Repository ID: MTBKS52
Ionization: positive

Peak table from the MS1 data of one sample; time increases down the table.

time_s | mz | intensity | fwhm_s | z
969 | 229.144 | 3.1e1 | 11 | -
969 | 640.648 | 2.7e1 | 5 | -
969 | 760.753 | 1.2e1 | 4 | -
969 | 105.955 | 1.0e1 | 8 | -
969 | 593.585 | 4.4e1 | 18 | -
969 | 548.519 | 4.3e1 | 13 | -
969 | 184.990 | 4.1e1 | 8 | -
969 | 686.655 | 3.3e1 | 6 | -
969 | 603.565 | 3.1e1 | 3 | -
969 | 265.967 | 2.9e1 | 4 | -
969 | 537.515 | 2.8e1 | 8 | -
969 | 647.644 | 2.6e1 | 6 | -
969 | 186.981 | 2.3e1 | 6 | -
969 | 621.449 | 2.1e1 | 8 | -
969 | 112.087 | 2.1e1 | 6 | -
969 | 927.248 | 1.8e1 | 4 | -
969 | 728.705 | 1.8e1 | 4 | -
969 | 653.672 | 1.5e1 | 7 | -
969 | 186.145 | 1.3e1 | 4 | -
969 | 513.527 | 1.2e1 | 4 | -
970 | 631.597 | 2.0e1 | 4 | -
970 | 705.710 | 1.6e1 | 7 | -
970 | 732.742 | 1.5e1 | 7 | -
970 | 696.640 | 1.5e1 | 5 | -
970 | 657.600 | 1.5e1 | 5 | -
971 | 522.494 | 3.8e1 | 4 | -
971 | 526.530 | 3.7e1 | 7 | -
971 | 567.570 | 3.6e1 | 8 | -
971 | 702.698 | 2.8e1 | 4 | -
971 | 158.968 | 2.6e1 | 4 | -
971 | 645.604 | 2.1e1 | 6 | -
971 | 531.462 | 1.5e1 | 4 | -
971 | 646.627 | 4.7e1 | 8 | -
971 | 664.675 | 4.6e1 | 8 | -
971 | 638.653 | 4.6e1 | 14 | -
971 | 609.615 | 4.3e1 | 13 | -
971 | 510.502 | 4.3e1 | 15 | -
971 | 586.536 | 2.8e1 | 2 | -
971 | 572.518 | 2.4e1 | 4 | -
971 | 525.527 | 2.4e1 | 3 | -
971 | 698.651 | 2.3e1 | 7 | -
971 | 129.986 | 2.0e1 | 5 | -
971 | 597.624 | 1.8e1 | 3 | -
971 | 243.885 | 1.8e1 | 4 | -
971 | 511.498 | 1.8e1 | 6 | -
972 | 610.620 | 4.9e1 | 6 | -
972 | 676.669 | 3.7e1 | 23 | -
972 | 141.985 | 2.6e1 | 6 | -
972 | 629.574 | 2.2e1 | 4 | -
972 | 518.462 | 1.3e1 | 7 | -
972 | 136.027 | 1.2e1 | 4 | -
972 | 591.575 | 3.0e1 | 9 | -
972 | 656.622 | 2.5e1 | 8 | -
972 | 508.489 | 2.4e1 | 4 | -
972 | 541.551 | 2.1e1 | 3 | -
972 | 301.144 | 1.7e1 | 6 | -
972 | 362.930 | 1.5e1 | 3 | -
972 | 681.709 | 1.4e1 | 5 | -
972 | 575.417 | 1.2e1 | 7 | -
972 | 355.281 | 1.1e1 | 3 | -
972 | 456.457 | 1.0e1 | 4 | -
973 | 666.689 | 3.4e1 | 8 | -
973 | 642.599 | 3.2e1 | 15 | -
973 | 338.349 | 2.6e1 | 6 | -
973 | 524.520 | 4.3e1 | 15 | -
973 | 496.480 | 2.8e1 | 4 | -
973 | 627.566 | 1.4e1 | 5 | -
973 | 484.478 | 1.4e1 | 4 | -
974 | 521.472 | 1.5e1 | 5 | -
974 | 720.743 | 1.5e1 | 10 | -
974 | 250.180 | 1.4e1 | 4 | -
974 | 537.922 | 1.0e1 | 5 | -
974 | 636.633 | 4.7e1 | 4 | -
974 | 664.670 | 4.4e1 | 7 | -
974 | 652.665 | 4.1e1 | 13 | -
974 | 512.512 | 3.1e1 | 7 | -
974 | 551.535 | 3.0e1 | 16 | -
974 | 521.490 | 1.8e1 | 8 | -
975 | 658.625 | 3.6e1 | 11 | -
975 | 706.721 | 2.2e1 | 5 | -
975 | 487.365 | 1.8e1 | 3 | -
975 | 671.633 | 1.2e1 | 6 | -
975 | 600.558 | 3.6e1 | 4 | -
975 | 229.143 | 3.0e1 | 10 | -
975 | 633.618 | 2.8e1 | 7 | -
975 | 651.660 | 2.8e1 | 5 | -
975 | 217.109 | 2.4e1 | 5 | -
975 | 182.191 | 2.3e1 | 14 | -
975 | 443.330 | 2.0e1 | 4 | -
975 | 136.021 | 1.4e1 | 7 | -
976 | 522.510 | 3.8e1 | 3 | -
976 | 265.961 | 3.5e1 | 10 | -
976 | 413.266 | 3.4e1 | 7 | -
976 | 688.680 | 2.5e1 | 6 | -
976 | 518.486 | 2.1e1 | 4 | -
976 | 140.999 | 1.9e1 | 4 | -
976 | 523.498 | 1.6e1 | 11 | -
976 | 484.492 | 1.6e1 | 4 | -
976 | 544.474 | 1.1e1 | 5 | -
976 | 607.594 | 4.6e1 | 12 | -
976 | 575.535 | 2.1e1 | 10 | -
976 | 730.725 | 2.0e1 | 3 | -
976 | 170.097 | 1.6e1 | 5 | -
976 | 693.727 | 1.2e1 | 5 | -
977 | 226.956 | 3.9e1 | 24 | -
977 | 143.962 | 3.9e1 | 7 | -
977 | 510.500 | 3.5e1 | 15 | -
977 | 659.634 | 2.5e1 | 2 | -
977 | 338.339 | 2.1e1 | 3 | -
977 | 527.539 | 1.7e1 | 4 | -
977 | 197.981 | 1.0e1 | 5 | -
977 | 610.628 | 5.0e1 | 13 | -
977 | 548.525 | 3.8e1 | 4 | -
977 | 553.546 | 2.9e1 | 3 | -
977 | 102.128 | 2.6e1 | 15 | -
977 | 141.961 | 2.5e1 | 2 | -
977 | 677.669 | 2.4e1 | 3 | -
977 | 443.339 | 2.2e1 | 6 | -
977 | 684.651 | 1.8e1 | 5 | -
977 | 667.686 | 1.6e1 | 3 | -
978 | 648.643 | 5.1e1 | 4 | -
978 | 674.656 | 3.9e1 | 9 | -
978 | 628.580 | 3.6e1 | 9 | -
978 | 702.682 | 3.2e1 | 5 | -
978 | 551.524 | 2.5e1 | 2 | -
978 | 656.623 | 2.4e1 | 4 | -
978 | 525.514 | 2.1e1 | 7 | -
978 | 471.330 | 2.0e1 | 3 | -
978 | 399.309 | 1.8e1 | 6 | -
978 | 611.520 | 1.3e1 | 4 | -
978 | 149.940 | 1.0e1 | 5 | -
978 | 184.986 | 4.1e1 | 8 | -
978 | 273.169 | 3.9e1 | 13 | -
978 | 603.559 | 3.2e1 | 4 | -
978 | 158.963 | 3.0e1 | 6 | -
978 | 546.500 | 2.6e1 | 3 | -
978 | 689.682 | 2.1e1 | 6 | -
978 | 556.586 | 2.0e1 | 4 | -
978 | 223.993 | 1.6e1 | 5 | -
978 | 482.471 | 1.5e1 | 5 | -
978 | 136.025 | 1.2e1 | 3 | -
978 | 821.535 | 1.2e1 | 6 | -
979 | 588.546 | 4.0e1 | 14 | -
979 | 616.575 | 3.7e1 | 8 | -
979 | 623.630 | 3.6e1 | 12 | -
979 | 589.547 | 2.7e1 | 10 | -
979 | 718.718 | 2.3e1 | 5 | -
979 | 102.130 | 2.0e1 | 2 | -
979 | 528.554 | 2.0e1 | 9 | -
979 | 304.971 | 1.9e1 | 5 | -
979 | 715.205 | 1.9e1 | 4 | -
979 | 186.149 | 1.5e1 | 9 | -
979 | 562.537 | 4.7e1 | 6 | -
979 | 676.672 | 3.8e1 | 10 | -
979 | 526.536 | 3.4e1 | 7 | -
979 | 512.518 | 3.0e1 | 6 | 1
979 | 654.595 | 2.1e1 | 3 | -
979 | 748.771 | 1.4e1 | 4 | -
979 | 142.988 | 1.2e1 | 3 | -
980 | 644.615 | 4.6e1 | 15 | -
980 | 624.637 | 3.8e1 | 3 | -
980 | 383.276 | 2.3e1 | 5 | -
980 | 716.714 | 2.2e1 | 5 | -
980 | 615.576 | 1.9e1 | 6 | -
980 | 487.368 | 1.7e1 | 5 | -
980 | 504.450 | 1.3e1 | 3 | -
980 | 406.332 | 1.1e1 | 6 | -
980 | 582.602 | 4.8e1 | 5 | -
980 | 647.631 | 2.8e1 | 8 | -
981 | 595.600 | 4.1e1 | 29 | -
981 | 565.552 | 3.2e1 | 6 | -
981 | 336.330 | 3.1e1 | 5 | -
981 | 140.996 | 2.8e1 | 8 | -
981 | 700.670 | 2.2e1 | 4 | -
981 | 338.339 | 2.1e1 | 5 | -
981 | 301.152 | 1.7e1 | 4 | -
981 | 678.681 | 3.6e1 | 6 | -
981 | 561.513 | 2.9e1 | 8 | -
981 | 215.126 | 2.6e1 | 28 | -
981 | 243.890 | 1.5e1 | 3 | -
981 | 730.714 | 1.5e1 | 4 | -
981 | 391.289 | 1.2e1 | 5 | -
982 | 524.524 | 4.1e1 | 4 | -
982 | 591.567 | 3.0e1 | 8 | -
982 | 675.669 | 2.4e1 | 9 | -
982 | 541.554 | 2.0e1 | 9 | -
982 | 760.769 | 1.1e1 | 4 | -
982 | 508.483 | 2.6e1 | 4 | -
982 | 698.656 | 1.9e1 | 7 | -
982 | 506.468 | 1.8e1 | 7 | -
982 | 498.494 | 1.7e1 | 5 | -
983 | 633.616 | 2.9e1 | 14 | -
983 | 103.957 | 2.5e1 | 36 | -
983 | 496.483 | 2.3e1 | 7 | -
983 | 555.575 | 2.3e1 | 10 | -
983 | 430.913 | 1.8e1 | 4 | -
983 | 559.373 | 1.8e1 | 6 | -
983 | 470.466 | 1.2e1 | 6 | -
983 | 284.909 | 1.1e1 | 4 | -
983 | 576.539 | 3.9e1 | 4 | -
983 | 607.593 | 3.6e1 | 5 | -
983 | 184.990 | 3.1e1 | 4 | -
983 | 553.551 | 2.8e1 | 15 | -
983 | 136.021 | 1.8e1 | 8 | -
983 | 185.116 | 1.5e1 | 9 | -
983 | 217.099 | 1.5e1 | 4 | -
983 | 573.524 | 1.3e1 | 5 | -
983 | 726.677 | 1.2e1 | 6 | -
984 | 582.593 | 5.1e1 | 16 | -
984 | 602.563 | 5.1e1 | 29 | -
984 | 600.544 | 2.8e1 | 21 | -
984 | 551.532 | 2.7e1 | 8 | -
984 | 621.430 | 2.0e1 | 5 | -
984 | 677.684 | 1.9e1 | 9 | -
984 | 630.594 | 4.4e1 | 44 | -
984 | 413.275 | 3.3e1 | 5 | -
984 | 548.521 | 3.2e1 | 4 | -
984 | 146.983 | 3.1e1 | 32 | -
984 | 560.518 | 2.6e1 | 4 | -
984 | 304.976 | 2.3e1 | 5 | -
984 | 670.623 | 2.2e1 | 15 | -
984 | 124.088 | 1.4e1 | 11 | -
984 | 657.628 | 1.3e1 | 4 | -
984 | 504.457 | 1.2e1 | 3 | -
985 | 538.530 | 4.7e1 | 7 | -
985 | 567.564 | 3.3e1 | 11 | -
985 | 688.670 | 3.2e1 | 6 | -
985 | 526.537 | 2.9e1 | 4 | -
985 | 487.374 | 1.6e1 | 4 | -
985 | 927.253 | 1.6e1 | 8 | 1
985 | 712.666 | 1.4e1 | 3 | -
985 | 393.305 | 1.2e1 | 3 | -
985 | 326.875 | 1.1e1 | 7 | -
985 | 596.607 | 5.2e1 | 13 | -
985 | 102.093 | 1.6e1 | 5 | -
985 | 419.314 | 1.5e1 | 4 | -
985 | 111.518 | 1.5e1 | 5 | -
985 | 720.742 | 1.4e1 | 5 | -
985 | 414.284 | 1.2e1 | 3 | -
986 | 540.553 | 4.7e1 | 5 | -
986 | 512.525 | 2.9e1 | 6 | -
986 | 574.529 | 2.9e1 | 11 | -
986 | 656.611 | 2.8e1 | 11 | -
986 | 427.294 | 2.5e1 | 4 | -
986 | 598.614 | 2.4e1 | 7 | -
986 | 537.518 | 2.2e1 | 10 | -
986 | 145.957 | 2.1e1 | 8 | -
986 | 661.643 | 1.9e1 | 5 | -
986 | 570.600 | 1.7e1 | 5 | -
986 | 561.522 | 1.7e1 | 4 | -
986 | 243.885 | 1.5e1 | 8 | -
986 | 662.660 | 5.1e1 | 13 | -
986 | 646.632 | 4.5e1 | 6 | -
986 | 589.551 | 2.3e1 | 4 | -
986 | 653.662 | 2.1e1 | 10 | -
986 | 535.501 | 2.0e1 | 7 | -
986 | 511.497 | 1.6e1 | 5 | -
986 | 712.682 | 1.5e1 | 3 | 1
986 | 715.202 | 1.4e1 | 5 | -
987 | 618.587 | 4.5e1 | 5 | -
987 | 609.614 | 3.3e1 | 11 | -
987 | 605.584 | 3.3e1 | 11 | -
987 | 534.497 | 3.2e1 | 12 | -
987 | 170.096 | 1.6e1 | 10 | -
987 | 746.754 | 1.4e1 | 4 | -
987 | 660.646 | 3.9e1 | 5 | -
987 | 471.328 | 2.8e1 | 8 | 1
987 | 546.500 | 2.7e1 | 16 | -
987 | 430.909 | 2.3e1 | 5 | -
987 | 112.091 | 1.8e1 | 4 | -
987 | 671.635 | 1.4e1 | 5 | -
987 | 243.117 | 1.0e1 | 8 | -
988 | 650.660 | 4.9e1 | 11 | -
988 | 562.532 | 4.9e1 | 31 | -
988 | 273.167 | 3.9e1 | 7 | -
988 | 182.192 | 2.7e1 | 18 | -
988 | 586.527 | 2.3e1 | 4 | -
988 | 487.359 | 2.1e1 | 5 | -
988 | 105.954 | 1.1e1 | 8 | -
988 | 683.606 | 1.0e1 | 5 | -
988 | 554.567 | 5.1e1 | 23 | -
988 | 638.669 | 3.3e1 | 3 | -
988 | 621.625 | 2.8e1 | 5 | -
988 | 601.544 | 2.5e1 | 6 | -
988 | 359.246 | 2.3e1 | 4 | -
988 | 673.647 | 2.1e1 | 5 | -
988 | 509.482 | 2.0e1 | 7 | -
988 | 485.351 | 1.9e1 | 5 | -
988 | 549.524 | 1.8e1 | 4 | -
988 | 147.937 | 1.2e1 | 4 | -
989 | 590.574 | 5.2e1 | 4 | -
989 | 646.624 | 4.6e1 | 6 | -
989 | 607.599 | 4.2e1 | 7 | -
989 | 229.140 | 2.7e1 | 5 | -
989 | 642.604 | 2.6e1 | 4 | -
989 | 532.489 | 2.2e1 | 14 | -
989 | 629.592 | 1.7e1 | 3 | -
989 | 612.657 | 1.6e1 | 4 | -
989 | 821.562 | 1.3e1 | 6 | -
989 | 478.427 | 1.0e1 | 4 | -
989 | 540.546 | 4.1e1 | 12 | -
989 | 718.715 | 2.7e1 | 7 | -
989 | 692.704 | 2.6e1 | 5 | -
989 | 614.563 | 2.4e1 | 9 | -
989 | 589.544 | 2.2e1 | 5 | -
990 | 600.554 | 3.0e1 | 4 | -
990 | 556.576 | 2.2e1 | 3 | -
990 | 494.473 | 2.0e1 | 6 | -
990 | 170.100 | 1.3e1 | 4 | -
990 | 603.414 | 1.1e1 | 5 | -
990 | 537.916 | 1.0e1 | 5 | -
990 | 636.647 | 4.9e1 | 5 | 1
990 | 522.499 | 3.3e1 | 16 | 1
990 | 574.541 | 3.0e1 | 6 | -
990 | 635.635 | 2.7e1 | 5 | -
990 | 625.635 | 2.5e1 | 9 | -
990 | 583.594 | 2.5e1 | 4 | -
990 | 611.633 | 2.1e1 | 5 | -
990 | 691.673 | 2.1e1 | 5 | -
990 | 141.983 | 1.9e1 | 5 | -
990 | 631.595 | 1.8e1 | 3 | -
990 | 359.238 | 1.5e1 | 7 | -
990 | 732.752 | 1.5e1 | 3 | -
990 | 331.210 | 1.3e1 | 11 | -
990 | 173.084 | 1.2e1 | 6 | -
991 | 538.537 | 4.8e1 | 19 | -
991 | 658.622 | 3.9e1 | 7 | -
991 | 588.547 | 3.7e1 | 7 | -
991 | 676.680 | 3.6e1 | 6 | -
991 | 534.511 | 2.8e1 | 8 | -
991 | 443.327 | 2.1e1 | 4 | -
991 | 525.521 | 1.9e1 | 8 | -
991 | 640.571 | 1.9e1 | 3 | -
991 | 506.466 | 1.4e1 | 6 | -
991 | 619.597 | 2.9e1 | 11 | -
991 | 401.940 | 1.9e1 | 9 | -
991 | 217.108 | 1.6e1 | 6 | -
991 | 149.935 | 1.6e1 | 7 | -
991 | 500.515 | 1.0e1 | 4 | -
992 | 184.990 | 3.1e1 | 5 | -
992 | 567.569 | 2.9e1 | 10 | -
992 | 520.487 | 2.5e1 | 11 | -
992 | 558.505 | 1.9e1 | 2 | -
992 | 555.561 | 1.9e1 | 2 | -
992 | 515.361 | 1.8e1 | 5 | -
992 | 632.614 | 4.3e1 | 7 | -
992 | 621.437 | 2.6e1 | 9 | -
992 | 622.450 | 2.3e1 | 2 | -
992 | 670.635 | 2.3e1 | 6 | -
992 | 496.478 | 2.3e1 | 10 | -
992 | 531.387 | 2.2e1 | 4 | -
992 | 186.146 | 2.0e1 | 6 | -
992 | 362.925 | 1.7e1 | 5 | -
992 | 685.633 | 1.5e1 | 4 | -
992 | 605.893 | 1.2e1 | 4 | -
993 | 674.661 | 3.4e1 | 7 | -
993 | 704.693 | 3.1e1 | 4 | -
993 | 672.650 | 3.0e1 | 7 | -
993 | 529.383 | 1.5e1 | 3 | -
993 | 511.514 | 1.4e1 | 3 | -
993 | 545.485 | 1.1e1 | 4 | -
993 | 537.916 | 1.0e1 | 5 | -
993 | 538.528 | 4.2e1 | 5 | -
993 | 560.513 | 3.0e1 | 16 | -
993 | 520.476 | 2.7e1 | 8 | -
993 | 551.536 | 2.5e1 | 6 | -
993 | 603.562 | 2.5e1 | 4 | -
993 | 401.932 | 2.3e1 | 4 | -
993 | 612.567 | 2.2e1 | 5 | -
993 | 555.580 | 2.0e1 | 9 | -
993 | 626.665 | 1.5e1 | 5 | -
994 | 579.565 | 4.2e1 | 19 | -
994 | 575.528 | 2.7e1 | 12 | -
994 | 635.619 | 2.6e1 | 3 | -
994 | 498.495 | 2.4e1 | 6 | -
994 | 583.602 | 2.2e1 | 5 | -
994 | 680.714 | 2.0e1 | 3 | -
994 | 716.717 | 1.9e1 | 10 | -
994 | 615.561 | 1.9e1 | 6 | -
994 | 484.478 | 1.4e1 | 17 | -
994 | 498.899 | 1.1e1 | 4 | -
994 | 632.604 | 4.9e1 | 8 | 1
994 | 524.513 | 3.2e1 | 4 | -
994 | 471.337 | 2.7e1 | 5 | -
994 | 577.551 | 2.5e1 | 5 | -
994 | 355.283 | 2.5e1 | 7 | -
994 | 469.919 | 2.2e1 | 4 | -
994 | 587.532 | 2.0e1 | 3 | -
994 | 708.717 | 1.2e1 | 4 | -
994 | 541.559 | 1.1e1 | 3 | -
995 | 324.328 | 4.4e1 | 3 | -
995 | 581.585 | 3.1e1 | 7 | -
995 | 257.141 | 1.7e1 | 8 | -
995 | 675.683 | 1.7e1 | 5 | -
995 | 124.093 | 1.2e1 | 6 | -
995 | 596.614 | 4.7e1 | 10 | 1
995 | 510.501 | 3.1e1 | 6 | -
995 | 631.599 | 3.0e1 | 4 | -
995 | 663.663 | 2.4e1 | 15 | -
995 | 509.481 | 1.8e1 | 4 | -
